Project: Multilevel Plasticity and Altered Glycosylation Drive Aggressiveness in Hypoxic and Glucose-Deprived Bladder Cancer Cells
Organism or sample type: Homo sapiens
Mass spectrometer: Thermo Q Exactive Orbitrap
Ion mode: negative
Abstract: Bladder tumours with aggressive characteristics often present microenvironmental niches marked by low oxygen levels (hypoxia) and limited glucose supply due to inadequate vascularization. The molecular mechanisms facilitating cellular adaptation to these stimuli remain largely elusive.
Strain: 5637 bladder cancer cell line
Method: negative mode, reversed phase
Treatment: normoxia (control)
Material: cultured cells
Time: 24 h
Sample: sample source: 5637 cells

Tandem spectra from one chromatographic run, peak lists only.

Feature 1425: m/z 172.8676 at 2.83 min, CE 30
111.0807 (23.6); 128.8773 (100.0); 154.9468 (46.1)

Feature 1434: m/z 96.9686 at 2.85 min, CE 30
78.9579 (100.0); 79.9562 (5.2)

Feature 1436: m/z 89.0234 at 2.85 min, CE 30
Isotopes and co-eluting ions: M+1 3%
51.5561 (2.4); 61.1601 (2.3); 66.6696 (2.5);
70.1875 (2.3); 87.0073 (4.3); 89.0234 (100.0)

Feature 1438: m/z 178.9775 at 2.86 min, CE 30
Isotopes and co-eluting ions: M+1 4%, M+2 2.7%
90.9970 (61.7); 134.9872 (100.0); 178.9774 (9.4)

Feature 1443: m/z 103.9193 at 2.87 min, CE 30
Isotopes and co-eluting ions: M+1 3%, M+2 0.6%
52.3209 (2.1); 57.7013 (2.0); 59.4224 (2.2);
61.9869 (2.5); 87.9242 (5.0); 103.9194 (100.0)

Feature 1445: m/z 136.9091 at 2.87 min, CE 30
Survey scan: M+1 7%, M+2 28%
87.9244 (5.2); 92.9189 (100.0); 93.0335 (13.1);
108.0207 (4.4)

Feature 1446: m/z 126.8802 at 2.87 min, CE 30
50.5140 (4.4); 57.8128 (4.5); 65.7130 (4.3);
80.8549 (5.1); 126.8804 (100.0)

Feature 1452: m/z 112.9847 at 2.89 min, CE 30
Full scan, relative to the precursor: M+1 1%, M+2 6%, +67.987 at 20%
68.9945 (100.0)

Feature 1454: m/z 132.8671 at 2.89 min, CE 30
71.0126 (2.6); 88.0394 (2.0); 96.9684 (2.5);
115.0029 (3.8); 132.8671 (100.0)

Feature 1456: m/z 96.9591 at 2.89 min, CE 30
78.9580 (100.0); 79.9563 (5.1); 96.9591 (91.3)

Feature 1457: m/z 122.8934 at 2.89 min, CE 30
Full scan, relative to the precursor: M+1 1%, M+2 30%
63.0857 (10.1); 78.9970 (100.0); 87.9243 (15.1);
94.9918 (44.2); 95.0126 (22.0); 122.8933 (85.7)

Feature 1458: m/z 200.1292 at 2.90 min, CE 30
61.9871 (100.0); 103.9192 (21.9); 124.8904 (17.2);
125.8982 (64.6); 138.9646 (10.5); 139.1122 (34.6);
143.9094 (12.1); 154.9594 (26.3); 155.8966 (32.2);
165.1230 (5.1); 182.9552 (11.9); 183.1025 (4.3);
200.1293 (18.9)

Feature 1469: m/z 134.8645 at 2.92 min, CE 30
78.0726 (1.3); 90.9237 (3.3); 90.9970 (16.3);
91.9221 (2.5); 92.0243 (2.6); 93.0334 (3.2);
134.8647 (100.0)

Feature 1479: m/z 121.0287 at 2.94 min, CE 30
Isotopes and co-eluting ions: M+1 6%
64.5423 (2.6); 76.8900 (2.8); 83.4389 (2.7);
93.0335 (14.3); 121.0287 (100.0)

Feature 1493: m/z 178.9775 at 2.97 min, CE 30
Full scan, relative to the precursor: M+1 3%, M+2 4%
90.9971 (66.3); 104.9268 (5.7); 134.9873 (100.0);
178.9779 (10.2)

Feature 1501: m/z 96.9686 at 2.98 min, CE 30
78.9580 (100.0); 79.9562 (5.4); 96.9684 (11.7)

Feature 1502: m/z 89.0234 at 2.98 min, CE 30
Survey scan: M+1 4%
59.0124 (2.2); 68.5342 (2.2); 76.6311 (2.6);
87.0076 (5.8); 89.0233 (100.0)

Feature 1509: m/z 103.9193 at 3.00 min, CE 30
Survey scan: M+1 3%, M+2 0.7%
50.4205 (2.0); 58.8695 (2.0); 59.0125 (2.3);
59.5879 (1.9); 70.3129 (2.3); 73.6650 (2.0);
77.7039 (2.5); 86.3617 (2.3); 87.9242 (4.6);
103.9193 (100.0)

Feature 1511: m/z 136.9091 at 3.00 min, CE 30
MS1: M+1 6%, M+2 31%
92.9190 (100.0); 93.0334 (16.9)

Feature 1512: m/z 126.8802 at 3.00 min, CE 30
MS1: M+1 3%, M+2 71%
57.0283 (4.1); 83.0488 (6.5); 126.8803 (100.0)

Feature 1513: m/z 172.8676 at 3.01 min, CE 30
111.0805 (10.3); 128.8773 (100.0); 154.9468 (49.5)

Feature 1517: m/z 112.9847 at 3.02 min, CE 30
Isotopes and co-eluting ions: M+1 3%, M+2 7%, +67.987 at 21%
68.9945 (100.0)

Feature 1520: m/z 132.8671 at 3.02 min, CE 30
55.9541 (1.2); 96.9682 (1.9); 115.0028 (2.0);
132.8671 (100.0)

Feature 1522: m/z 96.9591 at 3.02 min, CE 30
78.9579 (98.7); 96.9591 (100.0)

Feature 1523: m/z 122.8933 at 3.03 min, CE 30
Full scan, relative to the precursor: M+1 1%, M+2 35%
78.9969 (92.8); 84.0771 (6.5); 87.9239 (14.5);
94.9919 (33.3); 95.0128 (11.8); 105.9343 (10.0);
122.8937 (100.0)

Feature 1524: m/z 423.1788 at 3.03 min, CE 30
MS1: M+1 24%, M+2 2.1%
51.9355 (35.0); 63.0557 (41.9); 72.0444 (97.5);
83.0126 (40.4); 115.1565 (42.3); 116.0343 (43.0);
165.1270 (67.8); 165.1796 (74.7); 341.3694 (61.5);
423.1786 (100.0)

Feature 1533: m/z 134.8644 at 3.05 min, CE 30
76.1053 (1.5); 90.9235 (6.6); 90.9970 (16.0);
91.9220 (3.2); 92.0243 (2.5); 134.8647 (100.0)

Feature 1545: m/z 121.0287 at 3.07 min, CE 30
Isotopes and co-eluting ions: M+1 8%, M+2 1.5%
50.9909 (2.7); 58.0286 (2.5); 61.9870 (3.3);
84.0836 (2.5); 93.0335 (5.4); 121.0286 (100.0)

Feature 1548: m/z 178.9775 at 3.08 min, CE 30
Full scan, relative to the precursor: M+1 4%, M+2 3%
90.9971 (72.9); 104.9271 (4.4); 134.9872 (100.0);
178.9773 (11.7)

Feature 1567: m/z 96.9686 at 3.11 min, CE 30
78.9579 (100.0); 79.9562 (6.7)

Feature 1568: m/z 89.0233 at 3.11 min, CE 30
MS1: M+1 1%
55.2743 (2.5); 55.3741 (2.3); 72.9477 (2.9);
79.6994 (2.5); 84.8527 (2.4); 89.0233 (100.0)

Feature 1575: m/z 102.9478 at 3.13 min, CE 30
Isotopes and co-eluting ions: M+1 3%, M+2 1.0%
52.9009 (11.0); 59.0126 (13.0); 87.9241 (100.0)

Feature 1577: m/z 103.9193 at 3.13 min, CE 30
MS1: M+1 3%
50.5482 (2.0); 53.1921 (1.8); 62.3580 (2.0);
84.7780 (2.3); 87.9243 (8.5); 103.9192 (100.0)

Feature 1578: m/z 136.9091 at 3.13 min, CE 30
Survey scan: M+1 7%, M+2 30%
87.9242 (4.3); 92.9190 (100.0); 93.0336 (29.6);
108.0208 (4.7)

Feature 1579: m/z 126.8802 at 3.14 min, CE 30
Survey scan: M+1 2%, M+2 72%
77.9622 (4.3); 126.8804 (100.0)

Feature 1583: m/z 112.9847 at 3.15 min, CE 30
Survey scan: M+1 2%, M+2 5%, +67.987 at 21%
68.9945 (100.0); 112.9844 (4.1)

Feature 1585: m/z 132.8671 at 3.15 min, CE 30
61.9871 (1.5); 71.0127 (2.3); 119.0752 (1.9);
132.8672 (100.0)

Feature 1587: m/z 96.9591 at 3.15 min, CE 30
78.9580 (92.8); 79.9562 (5.2); 96.9592 (100.0)

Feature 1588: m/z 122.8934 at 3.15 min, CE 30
78.9971 (73.2); 87.9246 (19.8); 94.9920 (35.3);
122.8934 (100.0)

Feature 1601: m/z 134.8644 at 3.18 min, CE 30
56.0176 (1.3); 58.9412 (1.4); 62.0077 (1.6);
90.9236 (3.8); 90.9969 (15.6); 92.0243 (3.0);
93.8849 (1.7); 134.8646 (100.0)

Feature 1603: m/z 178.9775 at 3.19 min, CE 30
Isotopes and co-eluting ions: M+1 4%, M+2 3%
90.9971 (67.9); 104.9271 (4.9); 134.9873 (100.0);
178.9778 (10.6)

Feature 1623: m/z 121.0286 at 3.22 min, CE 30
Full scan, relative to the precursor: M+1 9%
57.9644 (3.3); 93.0336 (20.5); 115.0451 (4.1);
121.0286 (100.0)

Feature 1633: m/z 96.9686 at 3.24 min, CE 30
78.9579 (100.0); 79.9561 (5.9)

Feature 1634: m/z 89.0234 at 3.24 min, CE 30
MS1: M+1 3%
66.6858 (2.2); 70.0063 (2.2); 76.8802 (2.3);
89.0233 (100.0)

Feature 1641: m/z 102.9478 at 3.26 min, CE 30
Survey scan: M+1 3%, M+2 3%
55.0342 (10.8); 59.0126 (26.0); 74.1039 (13.8);
77.9475 (11.8); 87.9244 (100.0)

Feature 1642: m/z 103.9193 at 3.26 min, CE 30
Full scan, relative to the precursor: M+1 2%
56.7328 (2.1); 57.0138 (2.0); 75.4274 (2.3);
87.9242 (5.9); 93.4226 (2.4); 103.9192 (100.0)

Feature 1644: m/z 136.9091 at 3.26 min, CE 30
87.9244 (4.3); 92.9190 (100.0); 93.0334 (24.9)

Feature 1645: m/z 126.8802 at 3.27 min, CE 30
54.7397 (4.8); 102.5296 (5.2); 126.8803 (100.0)

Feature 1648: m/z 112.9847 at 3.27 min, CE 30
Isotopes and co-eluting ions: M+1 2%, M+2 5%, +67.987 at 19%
68.9945 (100.0)

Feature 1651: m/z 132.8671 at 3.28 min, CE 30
61.9871 (1.5); 64.0238 (1.4); 71.0128 (1.6);
72.0913 (1.6); 86.9822 (2.1); 88.0391 (2.3);
96.9688 (2.0); 115.0021 (6.2); 132.8671 (100.0)

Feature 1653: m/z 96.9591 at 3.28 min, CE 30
78.9579 (90.4); 79.9563 (5.0); 96.9591 (100.0)

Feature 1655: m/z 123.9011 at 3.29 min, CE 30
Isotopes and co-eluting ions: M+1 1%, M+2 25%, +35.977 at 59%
56.9392 (10.6); 65.9506 (12.7); 69.8974 (12.8);
72.9260 (11.1); 78.9970 (29.2); 87.9243 (100.0);
95.8784 (13.5); 97.0133 (15.2); 97.9891 (13.3);
105.9354 (18.1); 123.9013 (20.2)

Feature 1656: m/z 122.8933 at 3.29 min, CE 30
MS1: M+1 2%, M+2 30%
59.9041 (9.3); 78.9968 (99.0); 87.9241 (48.8);
94.9920 (25.9); 95.0130 (15.9); 109.0796 (10.9);
122.8933 (100.0)

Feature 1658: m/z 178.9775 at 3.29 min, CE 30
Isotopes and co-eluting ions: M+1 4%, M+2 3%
90.9971 (68.3); 104.9270 (4.7); 134.9872 (100.0);
178.9776 (9.3)

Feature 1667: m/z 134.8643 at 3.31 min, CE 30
61.9609 (1.5); 90.9232 (2.8); 90.9970 (14.3);
92.0245 (1.8); 104.9277 (1.4); 134.8646 (100.0)

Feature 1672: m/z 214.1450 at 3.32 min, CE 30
61.9871 (21.2); 122.8933 (100.0); 153.1280 (15.6);
168.8867 (45.0); 186.8975 (24.2); 197.1179 (11.4);
214.1449 (15.6)

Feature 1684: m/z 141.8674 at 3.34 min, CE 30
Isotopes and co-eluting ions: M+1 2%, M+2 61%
54.2626 (3.8); 61.7779 (3.8); 120.0117 (4.6);
123.9013 (27.6); 141.8675 (100.0)

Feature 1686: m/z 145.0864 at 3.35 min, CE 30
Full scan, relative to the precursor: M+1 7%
85.9289 (12.0); 99.0805 (100.0); 100.9525 (7.5);
101.9509 (20.5); 102.9225 (19.5); 145.0863 (36.0)

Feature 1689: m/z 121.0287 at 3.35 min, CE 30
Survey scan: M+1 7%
60.1761 (2.7); 61.9870 (3.7); 65.4632 (3.0);
89.7696 (3.2); 90.3856 (3.2); 93.0335 (20.4);
117.5336 (3.3); 121.0287 (100.0)

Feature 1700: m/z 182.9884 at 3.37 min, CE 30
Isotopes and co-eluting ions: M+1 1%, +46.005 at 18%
68.9946 (63.4); 94.9160 (14.2); 112.9847 (100.0);
138.9061 (5.3); 138.9644 (6.5)

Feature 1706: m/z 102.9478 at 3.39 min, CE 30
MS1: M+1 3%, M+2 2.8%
59.0127 (16.1); 61.9870 (9.7); 80.1098 (10.2);
87.9241 (100.0)

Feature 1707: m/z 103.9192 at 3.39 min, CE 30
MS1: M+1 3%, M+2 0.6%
55.0486 (2.3); 87.9242 (11.9); 103.9192 (100.0)

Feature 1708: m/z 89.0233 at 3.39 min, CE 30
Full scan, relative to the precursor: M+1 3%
89.0233 (100.0)
